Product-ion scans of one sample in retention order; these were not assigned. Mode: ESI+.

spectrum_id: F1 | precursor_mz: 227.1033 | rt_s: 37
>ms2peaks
227.105   100%
161.066   17%
163.029   14%
204.963   12%
184.970   10%
191.945   8%
95.050   8%
182.071   7%
221.064   7%
163.114   7%
158.965   6%
193.127   6%
139.050   6%
181.038   6%
90.947   6%
119.977   6%
128.956   5%
118.943   5%
118.061   5%
125.091   5%
167.109   5%
168.927   5%
187.148   5%
131.974   5%
189.042   5%
141.989   4%
170.062   4%
207.053   4%

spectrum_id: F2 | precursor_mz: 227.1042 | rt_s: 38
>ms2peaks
227.105   100%
161.066   24%
184.973   11%
208.098   11%
224.067   10%
183.085   10%
161.970   8%
163.025   8%
150.129   8%
97.967   8%
205.097   8%
174.982   7%
114.971   7%
167.101   7%
182.083   7%
225.068   7%
128.940   7%
138.966   7%
207.055   7%
126.943   6%
146.963   6%
204.934   6%
148.059   6%
100.029   5%
207.987   5%
119.005   5%
181.943   5%
179.951   5%

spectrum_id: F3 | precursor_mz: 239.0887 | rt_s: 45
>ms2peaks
239.087   100%
221.126   11%
214.924   9%
222.075   4%
213.920   4%
89.058   4%
222.127   4%
123.118   3%
225.085   3%
83.088   3%
196.920   3%
123.087   3%
155.976   2%
194.089   2%
147.082   2%
177.118   2%
109.064   2%
125.095   2%
232.932   2%
129.957   2%
200.946   2%
216.011   2%
228.960   2%
194.114   2%
225.015   2%
132.070   2%
203.939   2%
207.044   2%

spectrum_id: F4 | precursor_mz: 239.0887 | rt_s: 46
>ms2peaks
239.087   100%
221.126   29%
215.051   12%
117.056   12%
220.111   11%
215.917   11%
152.067   11%
135.074   10%
133.077   10%
150.018   9%
210.111   9%
181.097   7%
185.908   6%

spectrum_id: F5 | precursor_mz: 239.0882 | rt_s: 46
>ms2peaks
239.087   100%
225.106   15%
184.917   11%
162.025   11%
221.111   11%
109.068   11%
105.032   9%
219.074   8%
123.075   7%
175.123   7%
188.021   7%
159.965   7%
214.919   7%
232.931   6%
203.097   3%

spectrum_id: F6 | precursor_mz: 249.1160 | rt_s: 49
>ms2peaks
249.117   100%
181.047   12%
205.091   11%
118.091   9%
227.108   9%
145.018   9%
163.034   7%
87.082   7%
188.072   7%
234.077   7%
189.052   6%
161.062   6%
161.979   6%
165.913   6%
208.060   6%
221.046   6%
211.976   5%
157.083   5%
208.933   5%
130.069   5%
131.902   4%
174.070   4%
179.015   4%
220.885   2%

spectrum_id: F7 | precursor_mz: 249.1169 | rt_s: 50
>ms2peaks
249.116   100%
224.952   7%
220.059   7%
207.055   7%
238.916   5%
207.110   5%
225.993   5%
161.064   5%
181.032   5%
205.093   5%
219.085   5%
89.059   4%
183.072   4%
224.934   4%
215.103   4%
139.050   3%
205.033   3%
227.102   3%
119.084   3%
225.033   3%
231.103   3%
179.024   2%
232.090   2%

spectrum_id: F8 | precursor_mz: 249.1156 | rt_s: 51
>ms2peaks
249.115   100%
183.077   14%
207.052   10%
227.103   10%
176.986   7%
119.002   7%
226.093   6%
233.071   6%
146.054   5%
202.106   5%
174.067   5%
147.059   4%
163.025   4%
130.069   4%
155.057   4%
199.004   4%
137.011   4%
133.040   4%
185.987   4%
228.023   4%
189.042   3%
157.084   3%
160.063   3%
143.074   3%
158.091   3%
182.050   3%
135.047   3%
205.036   3%

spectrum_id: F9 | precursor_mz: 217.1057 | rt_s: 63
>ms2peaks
217.104   100%
173.078   14%
143.119   10%
83.049   10%
167.100   10%
127.076   7%
205.018   6%

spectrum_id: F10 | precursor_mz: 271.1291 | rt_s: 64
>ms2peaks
271.128   100%
181.035   17%
189.042   14%
145.016   12%
251.076   12%
238.890   11%
207.062   9%
251.900   8%
258.011   8%
196.083   7%
229.049   7%
247.036   7%
197.051   7%
210.072   7%
229.013   6%
252.124   6%
207.041   6%
233.052   6%
174.899   6%
203.062   5%
158.065   5%
131.085   4%
236.130   4%

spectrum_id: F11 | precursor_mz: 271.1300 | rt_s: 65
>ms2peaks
271.132   100%
207.055   29%
163.029   17%
251.076   14%
225.060   11%
139.046   9%
84.961   9%
233.065   9%
131.086   8%
249.113   7%
147.083   6%
161.066   6%
269.145   6%
146.973   6%
150.973   6%
189.125   6%
205.086   6%
160.043   6%
164.027   6%
181.037   6%
225.118   6%
187.000   5%
209.137   5%
158.089   5%
229.020   5%
265.034   5%
234.072   4%
248.893   4%

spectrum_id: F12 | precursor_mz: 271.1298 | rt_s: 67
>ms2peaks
271.133   100%
207.055   15%
251.077   10%
185.174   8%
88.037   7%
205.051   7%
150.138   7%
174.073   7%
268.902   7%
148.054   7%
187.034   7%
137.036   6%
210.085   6%
114.092   6%
224.065   6%
185.032   6%
145.098   5%
181.037   5%
189.048   5%
202.111   5%
88.954   5%
114.973   5%
124.992   5%
211.257   5%
137.963   5%
195.139   5%

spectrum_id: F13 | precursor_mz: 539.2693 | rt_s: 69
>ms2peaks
539.266   100%
481.261   18%
412.127   5%
515.334   4%
502.296   3%
482.273   3%
84.961   2%
400.480   2%
325.166   2%
428.767   2%
289.874   2%
449.489   2%
468.196   2%
495.257   2%
299.069   2%
437.236   2%
514.699   2%
204.095   2%
366.885   2%
180.082   2%
229.922   2%
314.850   2%
493.233   2%
442.144   2%
463.330   2%
473.903   2%
528.235   2%
140.961   2%

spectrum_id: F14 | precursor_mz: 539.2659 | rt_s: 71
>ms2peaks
539.267   100%
481.267   13%
482.267   7%
507.492   3%
483.258   2%
135.094   2%
443.849   2%
133.087   2%
537.281   2%
297.180   1%
474.087   1%
165.037   1%
502.850   1%
458.964   1%
262.030   1%
302.099   1%
315.048   1%
82.064   1%
111.043   1%
537.711   1%
227.068   1%
217.091   1%
439.246   1%
236.125   1%
260.040   1%
488.486   1%
537.359   1%
213.119   1%

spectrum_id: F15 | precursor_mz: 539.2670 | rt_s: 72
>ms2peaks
539.268   100%
481.259   21%
482.264   5%
481.188   3%
479.177   1%
537.133   1%
482.186   1%
499.064   1%
309.905   1%
507.503   1%
271.125   1%
301.051   1%
511.084   1%
335.046   1%
438.761   1%
537.245   1%
158.096   1%
225.111   1%
99.038   1%
441.801   1%
516.569   1%
379.135   1%
127.092   1%
375.999   1%
437.238   1%
97.101   1%
265.094   1%
367.741   1%

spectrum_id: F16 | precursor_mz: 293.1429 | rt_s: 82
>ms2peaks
293.143   100%
163.026   16%
161.067   15%
173.087   12%
280.194   10%
237.071   9%
112.061   8%
193.943   8%
204.004   8%
165.087   8%
211.127   8%
233.081   8%
227.957   8%
246.901   8%
272.131   8%
160.074   7%
177.041   7%
207.049   7%
251.075   7%
249.120   7%
274.110   7%
183.078   6%
189.041   6%
266.137   6%
275.080   6%
199.118   5%
212.965   5%
277.099   5%

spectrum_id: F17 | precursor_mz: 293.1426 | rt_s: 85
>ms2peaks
293.143   100%
207.053   18%
163.028   14%
233.070   9%
289.054   9%
89.058   8%
161.060   8%
117.042   8%
224.133   8%
149.974   8%
183.075   8%
145.025   7%
270.039   7%
206.830   6%
211.088   6%
266.850   6%
90.979   6%
134.822   6%
177.052   6%
178.931   6%
200.066   6%
152.061   6%
229.090   6%
212.093   5%
252.080   5%
119.004   5%
254.907   5%
180.971   5%

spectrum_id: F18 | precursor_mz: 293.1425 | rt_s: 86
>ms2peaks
293.140   100%
207.055   34%
163.029   19%
271.126   16%
181.034   15%
119.004   13%
273.130   11%
205.100   11%
173.047   10%
210.906   10%
138.124   9%
277.071   9%
291.185   9%
270.132   9%
74.928   9%
212.094   9%
143.002   8%
146.025   8%
251.075   8%
252.982   8%
174.978   8%
244.092   8%
208.064   7%
247.073   7%
252.086   7%
194.116   7%
230.897   7%
237.158   7%

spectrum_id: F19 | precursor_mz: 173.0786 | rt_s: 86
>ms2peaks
173.077   100%
145.074   68%
150.018   55%
149.941   32%
102.969   28%
136.073   28%
142.982   28%
161.087   28%
84.959   23%
83.087   22%
97.990   22%
153.955   16%
156.964   16%
161.999   14%
133.975   13%

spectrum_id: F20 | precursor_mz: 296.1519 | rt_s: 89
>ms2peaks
296.151   100%
89.061   43%
141.170   27%
181.044   21%
234.071   16%
234.027   14%
105.069   14%
111.041   13%
211.943   13%
240.101   13%
177.113   13%
261.893   13%
88.979   12%
147.994   12%
263.105   11%
176.066   10%
189.043   10%
133.082   9%
163.028   9%
167.047   9%
158.009   8%
184.975   4%

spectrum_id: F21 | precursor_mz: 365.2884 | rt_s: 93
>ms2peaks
183.149   100%
156.137   88%
265.883   14%
307.096   12%
169.125   12%
344.870   11%
243.114   10%
338.203   10%
359.893   9%
107.892   8%
327.218   8%
245.067   8%
363.261   8%
239.867   8%
257.129   8%
319.179   8%
334.895   8%
159.039   8%
225.888   8%
323.870   8%
189.042   7%
363.241   7%
208.858   7%
310.890   7%
336.161   7%
174.095   7%
285.941   6%
335.152   6%

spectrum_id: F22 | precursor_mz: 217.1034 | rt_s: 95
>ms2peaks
217.103   100%
133.102   15%
124.007   12%
212.959   12%
177.043   11%
193.983   10%
145.018   8%
153.957   8%
198.051   8%

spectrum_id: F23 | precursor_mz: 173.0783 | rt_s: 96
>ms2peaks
173.076   100%
145.074   38%
136.052   24%
84.959   21%
149.046   20%
125.968   16%
155.103   13%
157.141   12%
92.967   12%
116.001   12%
143.995   11%
150.015   9%
132.975   8%

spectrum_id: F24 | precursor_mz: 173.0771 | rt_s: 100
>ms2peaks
173.080   100%
150.013   40%
162.007   24%
84.965   13%
136.071   13%
126.970   10%
155.961   10%
155.105   10%
159.080   9%
108.988   9%
122.002   9%
168.025   9%
148.978   7%
131.928   7%
97.991   7%
149.941   7%
84.939   5%

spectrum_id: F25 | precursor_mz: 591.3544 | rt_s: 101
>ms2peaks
133.084   100%
177.112   41%
89.058   25%
221.137   19%
87.045   17%
591.359   12%
131.069   11%
360.025   10%
372.040   10%
529.418   10%
491.121   9%
549.891   9%
309.190   9%
175.096   9%
283.177   9%
552.731   8%
476.281   8%
503.933   8%
115.073   7%
547.352   7%
134.088   7%
222.141   7%
235.861   7%
343.117   7%
466.875   7%
113.057   6%
485.156   6%
520.390   6%

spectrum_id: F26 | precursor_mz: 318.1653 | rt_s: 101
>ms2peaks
318.167   100%
201.085   10%
81.033   10%
316.226   10%
275.151   10%
289.880   10%
80.055   9%
301.165   9%
187.027   9%
260.991   9%
195.981   8%
297.130   7%
302.886   7%
236.109   7%
224.015   6%
265.899   6%
265.860   6%
310.921   6%
193.066   6%
109.051   6%
216.962   5%
292.896   5%
152.066   5%
314.849   4%

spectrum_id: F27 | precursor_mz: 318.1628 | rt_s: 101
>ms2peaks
318.163   100%
226.144   26%
157.139   22%
263.897   22%
198.005   21%
284.707   21%
228.181   19%
285.894   19%
127.055   18%
272.847   17%
309.193   15%
193.035   15%
257.161   14%
147.030   14%
232.945   14%
265.901   14%
89.058   12%
270.942   11%
300.755   11%
243.920   10%
187.922   10%
143.085   9%
288.259   9%
145.055   7%
201.084   7%
289.688   6%

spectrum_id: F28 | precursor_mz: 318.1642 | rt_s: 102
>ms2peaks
318.166   100%
316.162   11%
142.091   10%
295.882   8%
275.152   7%
143.086   6%
163.038   6%
271.231   6%
89.061   6%
183.971   6%
133.085   6%
263.967   6%
278.906   6%
281.906   6%
252.077   5%
155.065   4%
209.093   4%
310.901   4%
100.911   4%
131.049   4%
307.096   3%
293.982   3%

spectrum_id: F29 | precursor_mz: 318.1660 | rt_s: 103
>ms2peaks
318.165   100%
219.080   10%
166.027   8%
165.064   6%
87.041   6%
215.105   6%
289.173   6%
295.959   6%
255.236   5%
157.050   5%
293.884   5%
146.093   4%
133.087   4%
166.064   4%
184.075   4%
123.116   4%
314.107   4%
302.103   3%

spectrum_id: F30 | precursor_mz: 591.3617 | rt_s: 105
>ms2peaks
133.085   100%
89.059   67%
177.112   34%
221.137   34%
591.361   18%
87.043   8%
539.744   7%
547.361   6%
237.133   6%
222.139   6%
467.652   6%
303.105   5%
178.114   5%
368.881   5%
416.404   5%
447.210   5%
512.670   5%
131.073   5%
446.049   5%
175.100   5%
234.996   5%
532.512   5%
312.214   4%
455.758   4%
371.220   4%
133.021   4%
310.180   4%
429.788   4%

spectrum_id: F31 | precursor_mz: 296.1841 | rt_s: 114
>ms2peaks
89.059   100%
102.064   38%
133.086   33%
177.114   29%
220.065   25%
163.146   23%
211.005   18%
178.113   17%
142.087   17%
219.092   17%
259.175   15%
176.106   15%
216.892   15%
90.947   14%
176.064   14%
80.054   13%
233.080   13%
216.119   12%
221.028   12%
107.065   10%
294.204   10%
211.072   8%

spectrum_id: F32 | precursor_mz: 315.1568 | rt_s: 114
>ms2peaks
315.156   100%
207.053   16%
251.079   11%
205.090   9%
265.158   8%
189.039   7%
163.029   7%
280.878   7%
177.097   6%
293.148   6%
105.037   6%
142.999   5%
144.076   5%
257.037   5%
161.069   5%
197.076   5%
178.048   5%
216.062   4%
237.854   4%
303.117   4%
277.093   4%
259.077   4%
304.186   4%
149.061   4%
184.166   4%
181.034   4%
188.946   4%
228.890   3%

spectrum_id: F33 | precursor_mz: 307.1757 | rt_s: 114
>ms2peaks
89.060   100%
166.089   49%
305.156   49%
263.912   41%
289.090   31%
305.113   27%
188.103   24%
191.146   23%
227.931   21%
133.089   20%
213.091   19%
144.075   18%
265.118   18%
264.908   18%
171.079   16%
232.903   15%
305.245   15%
278.111   15%
242.892   13%
283.038   13%
187.132   11%
256.886   10%
127.864   9%

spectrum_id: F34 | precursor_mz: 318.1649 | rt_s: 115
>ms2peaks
318.165   100%
316.158   5%
89.060   4%
133.084   2%
87.045   2%
272.706   1%
133.068   1%
153.092   1%
237.060   1%
281.103   1%
292.969   1%
309.126   1%
297.839   1%
309.192   1%
145.018   1%
291.895   1%
298.357   1%
223.122   1%
306.049   1%
210.114   1%
292.909   1%
164.029   1%
170.095   1%
244.092   1%
265.938   1%
131.973   1%
199.129   1%
316.285   1%

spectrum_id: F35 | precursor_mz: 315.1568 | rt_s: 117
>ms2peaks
315.158   100%
251.080   39%
207.059   18%
277.096   17%
163.027   14%
294.921   14%
181.040   12%
308.867   12%
183.078   11%
240.111   10%
210.890   9%
155.065   9%
145.020   8%
233.071   8%
259.095   8%
286.870   8%
133.090   7%
139.054   7%
297.192   7%
137.010   7%
293.140   7%
115.999   6%
183.143   6%
132.078   6%
309.179   6%
187.024   5%
189.041   5%
270.921   5%

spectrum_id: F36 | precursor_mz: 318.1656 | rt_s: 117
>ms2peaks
318.165   100%
174.072   3%
316.166   3%
266.916   3%
169.004   3%
124.080   2%
193.071   2%
203.084   2%
196.100   2%
265.901   2%
228.977   2%
308.019   2%
316.119   2%
304.990   2%
102.065   2%
315.270   2%
283.012   2%
114.022   2%
233.061   2%
235.081   2%
255.078   2%
171.134   2%
177.112   2%
179.143   2%
153.053   2%
173.056   2%
132.079   1%
172.086   1%

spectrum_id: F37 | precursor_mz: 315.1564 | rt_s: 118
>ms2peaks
315.157   100%
251.081   20%
207.052   13%
277.089   11%
161.063   10%
218.106   8%
144.075   8%
233.082   8%
89.057   7%
263.907   7%
163.026   7%
188.104   7%
193.947   7%
189.053   6%
196.982   6%
293.134   6%
148.060   6%
268.104   6%
284.920   6%
196.086   6%
297.192   5%
145.015   5%
167.048   5%
181.025   5%
304.118   5%
295.094   5%
81.068   5%
87.042   5%

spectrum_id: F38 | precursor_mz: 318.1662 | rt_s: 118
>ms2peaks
318.165   100%
133.088   2%
80.054   2%
233.067   2%
210.090   1%
316.178   1%
255.230   1%
138.065   1%
146.040   1%
146.098   1%
311.043   1%
129.039   1%
170.963   1%
238.920   1%
303.896   1%
90.060   1%
193.050   1%
254.254   1%
298.902   1%
275.899   1%
243.896   1%
79.880   1%
102.065   1%
227.204   1%
251.075   1%
293.894   1%
177.110   1%
181.048   1%

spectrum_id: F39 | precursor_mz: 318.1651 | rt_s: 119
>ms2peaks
318.164   100%
316.152   3%
133.084   2%
80.054   2%
95.091   1%
197.087   1%
169.004   1%
115.988   1%
302.085   1%
131.071   1%
302.107   1%
144.075   1%
251.069   1%
298.166   1%
314.930   1%
316.655   1%
243.122   1%
84.047   1%
193.019   1%
234.073   1%
298.108   1%
216.980   1%
89.058   1%
275.878   1%
220.092   1%
156.136   1%

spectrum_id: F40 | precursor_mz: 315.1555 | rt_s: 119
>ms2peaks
315.156   100%
207.052   17%
251.079   15%
133.087   11%
163.028   6%
263.903   6%
297.924   5%
312.383   5%
233.076   4%
177.063   4%
290.921   4%
148.059   4%
228.890   4%
197.056   4%
245.064   3%
266.086   3%
89.059   3%
159.053   3%
166.087   3%
177.049   3%
205.086   3%
282.050   3%
189.044   3%
271.124   3%
197.999   3%
174.069   3%
181.078   3%
181.037   3%

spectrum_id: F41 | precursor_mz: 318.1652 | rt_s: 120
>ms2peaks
318.165   100%
316.159   4%
87.044   2%
316.662   2%
89.064   2%
129.049   2%
252.938   2%
146.904   1%
153.061   1%
172.951   1%
233.071   1%
292.901   1%
131.083   1%
144.075   1%
159.087   1%
163.990   1%
193.066   1%
287.150   1%
148.094   1%
309.026   1%
134.089   1%
215.081   1%
248.936   1%
281.114   1%
222.039   1%
224.903   1%
246.075   1%
277.069   1%

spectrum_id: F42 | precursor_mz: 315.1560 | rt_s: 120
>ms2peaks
315.156   100%
207.050   25%
163.030   17%
251.080   13%
266.910   11%
133.085   10%
156.141   8%
174.070   8%
177.106   7%
179.018   7%
211.050   7%
154.905   6%
161.067   6%
166.089   6%
282.923   5%
291.064   5%
181.041   5%
225.009   5%
256.873   5%
292.857   5%
293.145   5%
295.097   5%
177.043   4%
225.061   4%
276.911   4%
228.906   4%
313.228   4%
98.972   4%

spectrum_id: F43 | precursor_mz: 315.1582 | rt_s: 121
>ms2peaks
315.157   100%
207.051   22%
163.026   22%
233.066   21%
263.906   17%
120.082   17%
161.063   17%
181.041   16%
313.165   16%
139.050   14%
115.060   14%
177.974   14%
249.114   14%
291.014   14%
291.896   13%
79.053   12%
159.063   12%
264.920   12%
131.032   11%
103.039   11%
149.066   11%
207.778   10%
133.087   10%
89.057   10%
103.054   10%
246.899   10%
183.085   9%
276.901   9%

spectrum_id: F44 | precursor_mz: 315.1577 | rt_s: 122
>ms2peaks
315.157   100%
174.069   7%
89.059   6%
313.212   6%
277.095   5%
189.044   5%
251.081   4%
181.035   4%
207.052   4%
307.154   4%
291.903   3%
196.081   3%
291.838   3%
144.076   3%
225.068   3%
273.134   3%
177.110   3%
289.123   3%
152.061   3%
273.884   3%
253.112   2%
103.036   2%
295.096   2%
161.062   2%
233.077   2%
266.911   2%
165.072   2%
255.142   2%

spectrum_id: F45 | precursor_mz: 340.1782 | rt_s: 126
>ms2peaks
340.179   100%
219.061   9%
190.113   8%
138.103   7%
328.801   7%
141.105   6%
265.084   6%
145.987   6%
281.891   6%
144.073   6%
321.106   6%
244.090   5%
304.194   5%
309.932   5%
214.091   5%
174.006   5%
260.869   5%
84.961   5%
337.673   4%
112.048   4%
338.168   4%
133.087   4%
256.886   4%
296.911   4%
301.054   4%
338.098   4%
285.135   4%
331.207   4%

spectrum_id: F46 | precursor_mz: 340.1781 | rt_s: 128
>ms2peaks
340.177   100%
89.065   7%
83.085   5%
328.396   4%
239.152   3%
315.892   3%
136.068   3%
333.078   3%
289.162   3%
312.189   3%
322.174   3%
151.099   3%
273.125   3%
190.873   2%
315.054   2%
262.082   2%
305.884   2%
265.156   2%
297.105   2%
338.105   2%
322.099   2%
304.115   2%
319.226   2%
249.036   2%
133.063   2%
305.960   1%

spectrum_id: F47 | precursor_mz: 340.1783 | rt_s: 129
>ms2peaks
340.177   100%
89.059   7%
338.164   4%
83.084   3%
183.063   2%
228.891   2%
331.979   2%
103.023   2%
278.937   2%
337.889   2%
236.092   2%
336.894   2%
80.056   2%
124.079   2%
133.086   2%
299.044   2%
331.217   2%
294.081   2%
127.888   2%
250.934   2%
255.069   2%
318.367   2%
177.998   2%
322.161   2%
137.010   1%
289.071   1%
324.121   1%
244.955   1%

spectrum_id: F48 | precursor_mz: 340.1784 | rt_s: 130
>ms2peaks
340.177   100%
188.104   6%
89.060   4%
310.934   3%
314.059   3%
240.110   3%
241.116   3%
189.858   2%
290.899   2%
302.975   2%
338.171   2%
133.082   2%
203.932   2%
242.915   2%
337.669   2%
167.024   2%
219.090   2%
338.677   2%
323.204   2%
286.859   2%
258.022   2%
319.071   2%
251.127   1%
318.055   1%
333.888   1%
195.063   1%
211.051   1%
311.136   1%

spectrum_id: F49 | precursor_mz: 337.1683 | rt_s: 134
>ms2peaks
337.168   100%
233.066   26%
89.061   15%
166.088   15%
145.018   12%
133.085   12%
315.154   11%
163.027   9%
103.039   9%
207.050   8%
175.082   8%
251.081   7%
188.100   7%
161.060   7%
218.097   7%
201.060   6%
321.112   6%
107.067   6%
293.250   6%
177.107   6%
149.072   6%
163.063   6%
118.066   5%
148.054   5%
252.090   5%
262.142   5%
301.370   5%
144.077   5%

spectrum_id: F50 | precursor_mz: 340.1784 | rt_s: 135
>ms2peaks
340.178   100%
133.087   2%
338.676   1%
338.175   1%
163.029   1%
177.110   1%
144.074   1%
89.060   1%
80.052   1%
211.042   1%
336.991   1%
145.021   1%

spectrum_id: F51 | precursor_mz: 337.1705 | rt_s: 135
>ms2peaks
337.171   100%
89.059   38%
207.052   18%
251.080   17%
166.091   11%
163.026   9%
181.037   9%
277.093   7%
315.157   7%
152.055   5%
188.098   5%
133.087   5%
233.066   5%
144.078   5%
321.121   4%
196.088   4%
189.040   4%
174.071   4%
129.049   4%
210.124   4%
221.139   4%
177.109   4%
213.767   3%
218.104   3%
335.283   3%
229.065   3%
164.126   3%
295.113   3%

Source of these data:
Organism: Homo sapiens
Mass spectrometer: maXis
Material: feces (swab extract)
Extract: 90% ethanol
Study: AMG 500 09202016
